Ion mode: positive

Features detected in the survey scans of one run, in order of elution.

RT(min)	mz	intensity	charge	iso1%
16.24	245.896	1.8e1	-	-
16.24	391.291	1.3e1	-	-
16.25	633.168	4.1e1	-	-
16.25	616.599	2.8e1	-	-
16.25	628.213	2.6e1	-	-
16.25	718.720	1.8e1	-	-
16.25	186.985	1.8e1	-	-
16.25	528.540	1.7e1	-	-
16.25	434.339	8.9e0	-	-
16.26	182.972	3.1e1	-	-
16.26	720.754	1.6e1	-	-
16.26	113.023	1.4e1	-	-
16.26	407.349	1.3e1	-	-
16.26	157.088	1.1e1	-	-
16.27	552.560	4.5e1	-	-
16.27	510.509	3.2e1	-	-
16.27	595.613	3.2e1	-	-
16.27	537.526	3.1e1	-	-
16.27	103.961	2.8e1	-	-
16.27	928.274	2.0e1	-	-
16.27	478.451	1.5e1	-	-
16.28	632.608	4.1e1	-	-
16.28	624.647	4.0e1	-	-
16.28	634.638	3.9e1	-	-
16.28	588.557	3.6e1	-	-
16.28	603.570	3.0e1	-	-
16.28	652.672	2.8e1	-	-
16.28	549.522	2.8e1	-	-
16.28	678.689	2.0e1	-	-
16.28	399.320	1.1e1	-	-
16.29	498.520	2.4e1	-	-
16.29	571.504	1.6e1	-	-
16.29	514.540	1.5e1	-	-
16.29	391.308	1.4e1	-	-
16.29	703.695	1.3e1	-	-
16.30	554.560	4.1e1	-	-
16.30	593.598	3.2e1	-	-
16.30	141.963	2.7e1	-	-
16.30	663.660	2.2e1	-	-
16.30	498.510	2.1e1	-	-
16.30	149.027	1.6e1	-	-
16.30	658.523	1.2e1	-	-
16.30	646.630	3.5e1	-	-
16.30	639.658	2.0e1	-	-
16.30	570.597	1.6e1	-	-
16.31	522.515	3.7e1	-	-
16.31	551.544	3.1e1	-	-
16.31	273.171	3.0e1	-	-
16.31	520.491	2.3e1	-	-
16.31	535.512	2.0e1	-	-
16.31	720.739	1.7e1	-	-
16.31	691.714	1.6e1	-	-
16.31	453.802	1.4e1	-	-
16.31	229.148	1.3e1	-	-
16.31	683.626	1.1e1	-	-
16.32	664.667	3.3e1	1	58
16.32	526.548	3.1e1	-	-
16.32	680.704	3.0e1	-	-
16.32	631.603	2.3e1	-	-
16.32	587.538	1.8e1	-	-
16.32	694.710	1.7e1	-	-
16.32	559.511	1.6e1	-	-
16.32	224.000	1.4e1	-	-
16.32	716.240	9.1e0	-	-
16.33	618.615	4.3e1	-	-
16.33	619.616	3.5e1	-	-
16.33	607.601	3.4e1	-	-
16.33	243.894	2.5e1	-	-
16.33	339.355	1.3e1	-	-
16.34	143.968	3.0e1	-	-
16.34	702.680	2.5e1	-	-
16.34	651.655	1.8e1	-	-
16.34	570.471	1.7e1	-	-
16.34	186.991	1.5e1	-	-
16.34	136.029	1.5e1	-	-
16.34	259.163	9.1e0	-	-
16.34	101.512	6.9e0	-	-
16.35	139.997	4.3e1	-	-
16.35	603.576	3.0e1	-	-
16.35	642.593	3.0e1	-	-
16.35	600.564	2.3e1	-	-
16.35	715.651	8.1e0	-	-
16.35	637.645	2.5e1	-	-
16.35	643.611	2.1e1	-	-
16.35	570.611	1.7e1	-	-
16.35	518.473	1.4e1	-	-
16.35	526.430	1.0e1	-	-
16.36	547.500	1.8e1	-	-
16.36	532.498	1.7e1	-	-
16.36	523.503	1.4e1	-	-
16.36	470.485	9.5e0	-	-
16.37	538.551	3.9e1	-	-
16.37	596.625	3.5e1	-	-
16.37	678.683	2.6e1	-	-
16.38	582.601	4.6e1	1	46
16.38	579.572	3.9e1	-	-
16.38	143.965	2.6e1	-	-
16.38	182.968	2.4e1	-	-
16.38	675.642	2.1e1	-	-
16.38	484.503	1.5e1	-	-
16.38	518.483	1.2e1	-	-
16.39	647.653	2.0e1	-	-
16.39	613.208	1.5e1	-	-
16.40	600.549	2.9e1	-	-
16.40	569.588	2.2e1	-	-
16.40	541.554	2.0e1	-	-
16.41	635.624	3.1e1	-	-
16.41	139.992	2.8e1	-	-
16.41	560.527	2.6e1	-	-
16.41	537.536	1.9e1	-	-
16.41	700.660	1.9e1	-	-
16.41	575.553	1.9e1	-	-
16.41	105.961	1.4e1	-	-
16.41	124.094	1.2e1	-	-
16.41	507.484	1.0e1	-	-
16.41	142.101	1.0e1	-	-
16.41	742.744	9.1e0	-	-
16.41	456.457	9.1e0	-	-
16.41	486.529	9.1e0	-	-
16.41	607.611	3.2e1	-	-
16.41	273.178	3.1e1	-	-
16.41	524.527	3.1e1	-	-
16.41	624.212	2.4e1	-	-
16.41	141.000	2.0e1	-	-
16.41	672.661	1.9e1	-	-
16.41	443.357	1.5e1	-	-
16.41	145.961	1.5e1	-	-
16.41	173.084	8.1e0	-	-
16.41	101.011	8.1e0	-	-
16.42	567.566	3.4e1	-	-
16.42	523.511	2.0e1	-	-
16.42	141.994	1.9e1	-	-
16.42	519.482	1.5e1	-	-
16.43	608.625	4.6e1	-	-
16.43	622.639	4.5e1	-	-
16.43	576.559	4.3e1	-	-
16.43	243.896	2.2e1	-	-
16.43	663.673	2.0e1	-	-
16.43	706.734	1.5e1	-	-
16.43	615.161	1.1e1	-	-
16.44	590.571	4.5e1	-	-
16.44	184.993	3.4e1	-	-
16.44	563.543	2.8e1	-	-
16.44	556.586	2.3e1	-	-
16.44	496.500	1.9e1	-	-
16.45	562.546	3.9e1	-	-
16.45	538.542	3.6e1	-	-
16.45	677.687	1.9e1	-	-
16.45	611.638	1.5e1	-	-
16.45	490.440	9.1e0	-	-
16.45	250.191	9.1e0	-	-
16.46	568.588	4.4e1	-	-
16.46	633.619	3.1e1	-	-
16.46	702.700	1.9e1	-	-
16.46	612.581	1.8e1	-	-
16.46	546.510	1.6e1	-	-
16.46	142.108	1.2e1	-	-
16.46	616.584	3.6e1	-	-
16.46	605.593	2.8e1	-	-
16.46	182.198	2.8e1	-	-
16.46	575.522	2.0e1	-	-
16.46	744.633	1.7e1	-	-
16.46	487.390	1.6e1	-	-
16.46	695.674	1.6e1	-	-
16.46	354.297	7.1e0	-	-
16.47	624.654	3.6e1	-	-
16.47	100.510	2.3e1	-	-
16.47	647.643	1.8e1	-	-
16.47	600.540	1.7e1	-	-
16.47	494.480	1.5e1	-	-
16.47	728.684	1.3e1	-	-
16.48	554.570	3.8e1	-	-
16.48	602.574	3.2e1	-	-
16.48	170.102	1.6e1	-	-
16.48	750.507	5.1e0	-	-
16.49	146.987	3.9e1	-	-
16.49	690.693	2.7e1	-	-
16.49	555.575	2.5e1	-	-
16.49	659.630	1.8e1	-	-
16.49	675.661	1.8e1	-	-
16.49	670.657	1.4e1	-	-
16.49	511.526	1.3e1	-	-
16.49	111.527	1.0e1	-	-
16.49	697.640	9.1e0	-	-
16.50	621.629	3.5e1	-	-
16.50	579.566	2.7e1	-	-
16.50	111.522	1.1e1	-	-
16.50	245.899	9.7e0	-	-
16.51	564.551	4.2e1	-	-
16.51	565.561	2.8e1	-	-
16.51	656.599	2.8e1	-	-
16.51	143.964	2.8e1	-	-
16.51	614.575	2.5e1	-	-
16.51	686.667	2.0e1	-	-
16.51	506.478	1.8e1	-	-
16.51	611.529	1.0e1	-	-
16.52	624.645	4.2e1	-	-
16.52	660.638	3.0e1	-	-
16.52	643.594	2.2e1	-	-
16.52	625.623	2.0e1	-	-
